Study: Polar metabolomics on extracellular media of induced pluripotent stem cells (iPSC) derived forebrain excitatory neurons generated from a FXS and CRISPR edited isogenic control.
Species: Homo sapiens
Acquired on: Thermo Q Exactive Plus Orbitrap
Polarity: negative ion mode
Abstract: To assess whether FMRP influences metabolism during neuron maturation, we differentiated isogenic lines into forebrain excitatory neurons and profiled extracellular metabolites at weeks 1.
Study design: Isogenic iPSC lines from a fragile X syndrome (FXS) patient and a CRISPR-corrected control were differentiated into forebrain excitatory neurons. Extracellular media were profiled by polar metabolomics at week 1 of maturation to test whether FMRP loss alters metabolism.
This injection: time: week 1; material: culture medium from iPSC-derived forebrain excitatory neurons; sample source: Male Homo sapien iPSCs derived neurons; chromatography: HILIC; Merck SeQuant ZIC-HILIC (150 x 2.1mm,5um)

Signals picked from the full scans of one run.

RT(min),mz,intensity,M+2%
5.22,153.066,3.9e4,-
5.22,270.976,3.7e4,-
5.22,233.104,3.5e4,-
5.22,110.071,3.3e4,-
5.24,162.959,9.6e4,-
5.24,88.996,5.8e4,-
5.24,165.018,5.2e4,-
5.26,187.041,1.1e5,-
5.29,98.035,9.3e4,-
5.29,206.046,8.3e4,-
5.29,149.035,7.1e4,-
5.29,317.149,6.4e4,-
5.29,72.992,4.5e4,-
5.29,163.051,3.9e4,-
5.29,312.012,3.1e4,-
5.31,117.020,1.7e5,-
5.31,215.064,1.3e5,-
5.31,90.970,1.2e5,-
5.31,228.932,6.1e4,-
5.31,71.013,5.8e4,-
5.31,199.098,5.1e4,-
5.31,137.071,4.5e4,-
5.31,188.046,4.3e4,-
5.31,215.105,4.2e4,-
5.31,146.060,3.8e4,-
5.31,92.013,3.0e4,-
5.32,283.164,5.1e4,-
5.34,130.081,4.9e4,-
5.34,273.076,3.7e4,-
5.34,170.080,3.5e4,-
5.36,103.039,9.5e4,-
5.36,113.023,3.6e4,-
5.36,235.953,3.6e4,-
5.38,130.081,7.9e4,-
5.38,164.057,4.2e4,-
5.38,157.086,4.0e4,-
5.38,219.077,3.8e4,-
5.38,365.038,3.2e4,-
5.39,299.066,7.8e4,-
5.39,426.135,2.9e4,-
5.41,211.946,1.6e5,-
5.41,84.044,4.4e4,-
5.41,100.998,3.8e4,-
5.41,398.087,7.4e4,-
5.43,519.155,6.0e4,-
5.43,163.039,4.2e4,-
5.43,192.077,3.8e4,-
5.44,222.077,1.8e5,-
5.44,411.057,9.9e4,-
5.44,244.897,7.0e4,-
5.46,115.029,9.1e4,-
5.46,130.929,6.0e4,-
5.46,151.070,5.2e4,-
5.46,131.060,5.1e4,-
5.46,126.055,4.8e4,-
5.46,185.154,4.1e4,-
5.46,279.100,3.9e4,-
5.46,205.092,3.8e4,-
5.46,284.127,3.4e4,-
5.46,262.095,3.4e4,-
5.46,221.067,3.0e4,-
5.46,335.138,3.0e4,-
5.46,530.239,4.2e4,-
5.48,164.082,2.1e5,-
5.48,170.046,1.6e5,-
5.48,197.083,9.4e4,-
5.48,174.041,8.4e4,-
5.48,123.066,7.7e4,-
5.48,207.088,7.6e4,-
5.48,195.067,7.3e4,-
5.48,217.084,6.9e4,-
5.48,176.093,6.8e4,-
5.48,170.071,6.6e4,-
5.48,219.088,6.3e4,-
5.48,187.081,6.2e4,-
5.48,199.081,6.1e4,-
5.48,126.019,5.2e4,-
5.48,221.104,4.8e4,-
5.48,188.082,4.7e4,-
5.48,226.092,4.7e4,-
5.48,294.111,4.7e4,-
5.48,265.121,4.6e4,-
5.48,214.092,4.5e4,-
5.48,139.061,4.3e4,-
5.48,513.147,4.2e4,-
5.48,260.115,3.9e4,-
5.48,110.071,3.9e4,-
5.48,125.071,3.9e4,-
5.48,271.131,3.4e4,-
5.48,272.115,2.8e4,-
5.50,197.058,7.8e4,-
5.50,187.073,6.9e4,-
5.50,126.030,5.6e4,-
5.50,211.081,5.5e4,-
5.50,129.045,4.6e4,-
5.50,180.041,4.4e4,-
5.50,234.100,3.9e4,-
5.50,242.068,3.4e4,-
5.50,292.132,3.0e4,-
5.53,236.079,3.6e4,-
5.53,449.183,4.8e4,-
5.55,236.978,1.3e5,-
5.56,434.172,2.4e5,-
5.57,165.077,2.2e5,-
5.57,243.099,2.1e5,-
5.57,230.104,2.0e5,-
5.57,251.105,1.9e5,-
5.57,229.084,1.8e5,-
5.57,241.084,1.8e5,-
5.57,122.071,1.7e5,-
5.57,224.094,1.5e5,-
5.57,131.043,1.4e5,-
5.57,257.115,1.4e5,-
5.57,269.080,1.0e5,-
5.57,249.089,9.4e4,-
5.57,181.051,8.7e4,-
5.58,237.046,1.0e5,-
5.58,293.049,9.5e4,-
5.58,238.107,8.6e4,-
5.60,237.041,1.4e5,-
5.60,90.970,6.2e4,-
5.62,237.139,1.2e5,-
5.62,193.065,8.1e4,-
5.63,237.114,2.2e5,-
5.64,251.071,1.6e5,-
5.64,241.092,1.2e5,-
5.64,97.161,1.2e5,-
5.64,260.077,9.3e4,-
5.64,401.162,8.6e4,-
5.64,435.175,5.1e4,-
5.67,299.092,1.5e5,-
5.67,252.100,1.3e5,-
5.67,93.970,1.2e5,-
5.67,713.291,1.1e5,-
5.67,223.073,1.0e5,-
5.67,337.017,4.8e4,-
5.69,191.057,1.6e5,-
5.69,473.175,9.8e4,-
5.70,240.098,1.8e5,-
5.70,240.084,1.2e5,-
5.72,140.985,1.1e5,-
5.72,81.950,7.0e4,-
5.74,237.134,1.0e5,-
5.74,147.044,9.1e4,-
5.76,228.088,2.4e5,-
5.76,200.094,2.4e5,-
5.76,97.039,2.2e5,-
5.76,152.045,2.1e5,-
5.76,165.077,2.0e5,-
5.76,255.101,1.8e5,-
5.76,242.105,1.7e5,-
5.76,117.045,1.5e5,-
5.76,143.035,1.3e5,-
5.76,182.046,1.3e5,-
5.76,243.100,1.2e5,-
5.76,224.094,1.2e5,-
5.76,140.045,1.1e5,-
5.76,252.100,1.0e5,-
5.76,115.050,8.5e4,-
5.76,267.100,7.7e4,-
5.76,337.017,6.4e4,-
5.77,253.085,8.5e4,-
5.81,130.076,2.0e5,-
5.81,130.099,1.9e5,-
5.81,130.074,1.7e5,-
5.81,237.118,1.5e5,-
5.81,100.039,1.4e5,-
5.81,237.061,1.3e5,-
5.83,135.019,9.9e4,-
5.83,79.029,7.6e4,-
5.83,266.116,7.1e4,-
5.83,269.116,6.2e4,-
5.83,256.085,3.9e4,-
5.83,237.143,3.7e4,-
5.84,278.116,4.5e4,-
5.84,401.161,3.8e4,-
5.86,154.057,1.7e5,-
5.86,150.038,1.3e5,-
5.86,162.055,6.6e4,-
5.86,206.068,3.1e4,-
5.88,130.071,1.2e5,-
5.88,192.066,3.9e4,-
5.88,221.104,3.7e4,-
5.88,243.087,3.0e4,-
5.88,548.196,1.9e5,-
5.90,135.944,9.1e4,-
5.90,735.270,8.1e4,-
5.90,757.253,8.0e4,-
5.90,126.019,7.1e4,-
5.90,112.050,5.0e4,-
5.90,83.032,4.3e4,-
5.93,117.020,1.3e5,-
5.93,142.065,9.7e4,-
5.93,226.109,6.2e4,-
5.93,310.097,6.0e4,-
5.93,106.048,4.7e4,-
5.93,131.060,4.0e4,-
5.93,167.107,3.7e4,-
5.93,176.065,3.3e4,-
5.93,437.172,2.9e4,-
5.93,517.227,1.5e5,-
5.93,604.238,5.1e4,-
5.93,224.057,2.9e4,-
5.95,204.079,8.5e4,-
5.95,513.147,7.4e4,-
5.95,367.061,4.9e4,-
5.95,383.057,4.5e4,-
5.95,199.098,4.4e4,-
5.95,96.044,3.6e4,-
5.95,250.085,2.9e4,-
5.96,237.057,5.7e4,-
5.96,489.035,4.7e4,-
5.96,282.111,4.2e4,-
5.96,254.105,4.0e4,-
5.96,271.095,3.4e4,-
5.96,281.115,3.2e4,-
5.98,448.180,2.4e5,-
5.98,603.235,1.8e5,-
5.98,130.072,8.9e4,-
5.98,154.086,6.3e4,-
5.98,157.076,6.3e4,-
5.98,159.092,6.1e4,-
5.98,419.043,5.9e4,-
5.98,94.971,4.6e4,-
5.98,197.058,4.1e4,-
5.98,137.071,3.9e4,-
5.98,176.002,3.7e4,-
5.98,579.208,3.7e4,-
5.98,406.903,3.0e4,-
6.00,689.236,8.4e4,-
6.00,430.158,6.5e4,-
6.00,180.033,6.2e4,-
6.00,215.068,5.2e4,-
6.00,186.055,4.8e4,-
6.00,723.244,4.5e4,-
6.00,219.077,4.0e4,-
6.00,133.991,3.8e4,-
6.00,655.227,3.5e4,-
6.00,407.173,4.3e4,-
6.00,674.252,3.1e4,-
6.02,464.167,1.1e5,-
6.02,416.098,1.0e5,-
6.02,341.120,9.9e4,-
6.02,124.990,3.7e4,-
6.02,200.173,3.1e4,-
6.05,429.155,2.3e5,-
6.05,158.060,1.8e5,-
6.05,146.045,1.3e5,-
6.05,414.171,1.0e5,-
6.05,116.034,6.7e4,-
6.05,288.060,6.0e4,-
6.05,130.929,5.3e4,-
6.05,451.137,4.5e4,-
6.05,215.023,4.4e4,-
6.05,485.146,3.9e4,-
6.05,295.050,3.3e4,-
6.05,188.082,3.0e4,-
6.07,144.045,2.1e5,-
6.07,365.136,1.2e5,-
6.07,122.071,7.0e4,-
6.07,538.206,6.5e4,-
6.07,187.081,5.7e4,-
6.07,377.048,5.3e4,-
6.07,120.995,4.6e4,-
6.07,259.040,3.4e4,-
6.10,117.020,1.5e5,-
6.10,234.135,1.1e5,-
6.10,265.057,9.2e4,-
6.10,126.030,5.7e4,-
6.10,84.019,5.3e4,-
6.10,363.103,4.2e4,-
6.10,137.939,3.6e4,-
6.10,196.072,2.9e4,-
6.12,279.128,1.2e5,-
6.12,192.066,4.2e4,-
6.12,159.085,3.6e4,-
6.12,123.901,3.0e4,-
6.14,331.029,4.1e4,-
6.14,71.012,3.8e4,-
6.14,77.968,3.4e4,-
6.14,371.021,3.2e4,-
6.14,242.078,3.1e4,-
6.17,93.044,9.6e4,-
6.17,299.066,6.6e4,-
6.17,174.055,5.9e4,-
6.17,300.107,3.5e4,-
6.17,365.038,3.1e4,-
6.19,164.046,2.0e5,-
6.19,117.020,1.9e5,-
6.19,188.057,1.6e5,-
6.19,162.078,1.6e5,-
6.19,211.073,1.5e5,-
6.19,155.035,1.5e5,-
6.19,191.093,1.4e5,-
6.19,199.073,1.4e5,-
6.19,147.030,1.3e5,-
6.19,200.057,1.3e5,-
6.19,158.071,1.3e5,-
6.19,142.040,1.2e5,-
6.19,185.046,1.2e5,-
6.19,158.035,1.2e5,-
6.19,239.105,1.2e5,-
6.19,143.035,1.1e5,-
6.19,199.062,1.0e5,-
6.19,213.078,1.0e5,-
6.19,151.050,1.0e5,-
6.19,172.051,1.0e5,-
6.19,182.046,9.7e4,-
6.19,115.029,9.4e4,-
6.19,170.046,9.4e4,-
6.19,203.057,9.0e4,-
6.19,104.024,9.0e4,-
6.19,158.054,8.9e4,-
6.19,176.057,8.6e4,-
6.19,232.084,8.1e4,-
6.19,218.068,8.1e4,-
6.19,144.019,7.9e4,-
6.19,177.041,7.7e4,-
6.19,172.070,7.6e4,-
6.19,212.057,7.5e4,-
6.19,218.104,7.1e4,-
6.19,123.030,6.7e4,-
6.19,94.040,6.7e4,-
6.19,79.029,6.7e4,-
6.19,257.115,6.6e4,-
6.19,121.059,6.3e4,-
6.19,131.043,6.3e4,-
6.19,115.014,6.3e4,-
6.19,160.070,6.2e4,-
6.19,195.067,6.1e4,-
6.19,230.068,6.1e4,-
6.19,186.067,6.0e4,-
6.19,122.054,6.0e4,-
6.19,147.055,6.0e4,-
6.19,174.041,5.9e4,-
6.19,197.057,5.9e4,-
6.19,95.060,5.9e4,-
6.19,182.056,5.7e4,-
6.19,92.032,5.7e4,-
6.19,97.003,5.6e4,-
6.19,178.073,5.5e4,-
6.19,149.035,5.4e4,-
6.19,119.035,5.2e4,-
6.19,96.044,5.2e4,-
6.19,164.057,5.2e4,-
6.19,124.039,5.1e4,-
6.19,217.084,5.0e4,-
6.19,135.038,5.0e4,-
6.19,84.027,5.0e4,-
6.19,164.065,5.0e4,-
6.19,129.018,4.6e4,-
6.19,239.069,4.6e4,-
6.19,168.041,4.5e4,-
6.19,112.050,4.5e4,-
6.19,92.013,4.4e4,-
6.19,130.050,4.4e4,-
6.19,214.109,4.3e4,-
6.19,261.088,4.3e4,-
6.19,99.007,4.2e4,-
6.19,100.003,4.2e4,-
6.19,199.098,4.2e4,-
6.19,156.066,4.1e4,-
6.19,94.037,4.0e4,-
6.19,280.096,3.8e4,-
6.19,121.003,3.8e4,-
6.19,259.095,3.8e4,-
6.19,176.065,3.8e4,-
6.19,155.045,3.6e4,-
6.19,224.057,3.5e4,-
6.19,273.111,3.5e4,-
6.19,215.105,3.4e4,-
6.19,245.079,3.4e4,-
6.19,163.050,3.3e4,-
6.19,241.120,3.3e4,-
6.19,283.096,2.8e4,-
6.19,276.100,2.8e4,-
6.20,296.127,3.4e4,-
6.20,254.116,3.2e4,-
6.22,253.121,5.8e4,-
6.22,227.068,5.5e4,-
6.22,238.085,4.1e4,-
6.22,236.094,3.9e4,-
6.22,257.079,3.7e4,-
6.22,309.122,3.0e4,-
6.24,116.927,1.6e5,-
6.24,305.032,8.7e4,-
6.26,117.020,1.7e5,-
6.26,130.081,8.4e4,-
6.26,246.100,6.2e4,-
6.26,268.096,4.6e4,-
6.26,231.100,4.6e4,-
6.26,256.095,4.1e4,-
6.26,242.068,4.0e4,-
6.26,270.111,3.7e4,-
6.26,245.116,3.0e4,-
6.26,233.104,2.8e4,-
6.27,263.077,8.1e4,-
6.29,113.023,6.4e4,-
6.29,238.870,3.4e4,-
6.29,222.915,3.3e4,-
